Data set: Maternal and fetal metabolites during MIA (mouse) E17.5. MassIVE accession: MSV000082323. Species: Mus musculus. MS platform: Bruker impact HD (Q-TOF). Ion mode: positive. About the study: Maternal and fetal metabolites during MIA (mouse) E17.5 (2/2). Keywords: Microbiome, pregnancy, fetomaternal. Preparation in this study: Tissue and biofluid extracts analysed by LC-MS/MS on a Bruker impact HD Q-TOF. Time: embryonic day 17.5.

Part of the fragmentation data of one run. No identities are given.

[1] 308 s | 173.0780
S (> 30 %): 173.0774. M (5–30 %): 149.9393, 131.9297, 150.0140. W (≤ 5 %): 84.9628, 146.9969, 155.0974, 146.9522, 149.9744, 99.0001.

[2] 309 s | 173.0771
S (> 30 %): 173.0802. M (5–30 %): 150.0150, 149.9415, 84.9560, 170.0635, 113.9432, 140.9689, 131.9271, 127.1092, 130.0612. W (≤ 5 %): 168.9510.

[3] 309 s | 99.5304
S (> 30 %): 87.0051, 96.0068, 90.9454, 88.0238.

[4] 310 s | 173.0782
S (> 30 %): 173.0783. M (5–30 %): 149.9406, 131.9256, 131.0299, 132.8882, 131.0631, 148.9783, 111.9860, 151.9360, 151.0605, 150.0151, 132.0033, 158.9932. W (≤ 5 %): 167.0233, 169.9875, 113.9615.

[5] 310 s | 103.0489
S (> 30 %): 88.0222, 97.0276. M (5–30 %): 79.0163, 103.0477, 96.9908, 91.0016, 91.0278. W (≤ 5 %): 86.0562.

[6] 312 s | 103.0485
S (> 30 %): 88.0231, 79.0183. M (5–30 %): 97.0247, 100.0297, 103.0501, 81.0139, 89.0240.

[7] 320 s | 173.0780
S (> 30 %): 173.0789. M (5–30 %): 149.9408, 155.0696, 111.9639, 90.9743, 104.0035, 122.0210, 131.9999. W (≤ 5 %): 131.9279, 115.9530.

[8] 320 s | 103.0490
S (> 30 %): 88.0228. M (5–30 %): 97.0272, 79.0190. W (≤ 5 %): 90.0198.

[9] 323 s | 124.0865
S (> 30 %): 124.0850. M (5–30 %): 123.0899, 124.0185, 123.0531. W (≤ 5 %): 124.0364.

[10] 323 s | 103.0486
S (> 30 %): 88.0220, 97.0293, 79.0162. M (5–30 %): 98.0290, 88.0776, 89.0189. W (≤ 5 %): 91.0241.

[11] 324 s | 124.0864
S (> 30 %): 124.0846. M (5–30 %): 115.9635. W (≤ 5 %): 122.0424.

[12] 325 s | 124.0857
S (> 30 %): 124.0861. M (5–30 %): 106.0403, 122.0888, 113.0389.

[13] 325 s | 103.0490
S (> 30 %): 88.0227. M (5–30 %): 79.0169, 97.0285, 100.0319. W (≤ 5 %): 103.0460.

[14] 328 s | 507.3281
S (> 30 %): 507.3281. M (5–30 %): 370.8409, 80.9462, 331.8796, 243.1224, 304.9333, 369.2331, 413.8666. W (≤ 5 %): 248.9627, 385.9288, 336.3212, 254.8562, 419.1897, 453.2750, 504.8288, 198.9379, 464.8361, 226.1299, 460.9970, 459.9335.

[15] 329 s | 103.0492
S (> 30 %): 88.0225, 79.0152, 97.0266. M (5–30 %): 103.0489, 100.0332, 78.9292, 98.0240, 96.0848.

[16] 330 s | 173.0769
S (> 30 %): 173.0773. M (5–30 %): 149.9375, 164.1309, 149.9594, 140.0261, 158.0314, 156.9515. W (≤ 5 %): 90.9023, 131.9230.

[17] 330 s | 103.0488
S (> 30 %): 88.0225, 97.0289. M (5–30 %): 79.0172, 91.0285.

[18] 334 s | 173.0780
S (> 30 %): 173.0800. M (5–30 %): 131.9256, 167.9552, 149.9451, 150.0156, 83.9454, 149.9742, 130.9870, 132.9260. W (≤ 5 %): 90.9018.

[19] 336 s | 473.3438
S (> 30 %): 473.3383. M (5–30 %): 211.0617, 391.9926, 378.9494, 287.2299, 115.0377, 326.1273, 247.0629, 339.2138, 363.0228, 430.8766, 434.9474, 148.8959, 437.0879, 262.9730, 316.8716, 402.8508, 143.0012, 433.2432, 376.8894, 415.2418.

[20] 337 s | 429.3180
S (> 30 %): 429.3175. M (5–30 %): 357.0694, 294.9560, 240.9453, 385.1289, 427.3910, 371.0040, 366.0640, 174.9849, 277.9669, 247.0977, 306.1175, 245.0939, 256.2587. W (≤ 5 %): 101.0016, 246.9633, 331.0565, 404.8663, 272.9229, 390.9235, 350.9141, 355.9366, 427.2448.

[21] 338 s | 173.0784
S (> 30 %): 173.0777. M (5–30 %): 132.0051, 131.9322, 149.9363. W (≤ 5 %): 90.8968.

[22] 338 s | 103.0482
S (> 30 %): 88.0226, 79.0173, 97.0268. M (5–30 %): 100.0328, 88.0033, 91.0849, 79.1127, 97.1274, 78.9253, 88.0738.

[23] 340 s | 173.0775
S (> 30 %): 173.0779. M (5–30 %): 150.0109, 167.0057, 131.9295, 149.9409, 153.9583, 128.9840. W (≤ 5 %): 150.9365.

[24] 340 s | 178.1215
S (> 30 %): 178.1199. M (5–30 %): 128.9496, 98.0161, 84.9667, 100.0752, 84.0421, 176.0054, 116.0006, 138.9625.

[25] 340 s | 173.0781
S (> 30 %): 173.0770. M (5–30 %): 149.9348, 150.0118, 167.9527, 131.9252, 154.9668, 169.9994, 125.9901. W (≤ 5 %): 140.0314.

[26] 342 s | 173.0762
S (> 30 %): 173.0790, 150.0095, 149.9402. M (5–30 %): 143.0348, 140.9038, 145.0742, 130.0533, 131.9337.

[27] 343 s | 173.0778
S (> 30 %): 173.0777. M (5–30 %): 130.0627, 131.9270, 150.0164, 150.9012, 167.9455, 149.9368, 116.0689, 102.9676, 150.9630. W (≤ 5 %): 90.8960, 131.0568.

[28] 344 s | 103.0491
S (> 30 %): 88.0225, 97.0274, 79.0172. M (5–30 %): 100.0320, 103.0500.

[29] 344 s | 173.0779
S (> 30 %): 173.0778. M (5–30 %): 80.1011, 130.0579, 152.0163, 149.9108, 149.9966, 131.9161, 168.9541, 149.9348, 132.0027, 167.9466.

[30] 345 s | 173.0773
S (> 30 %): 173.0782, 149.9401. M (5–30 %): 150.0167, 155.1050, 130.9691, 125.9634, 151.9795, 165.0107. W (≤ 5 %): 131.0595, 151.9357.
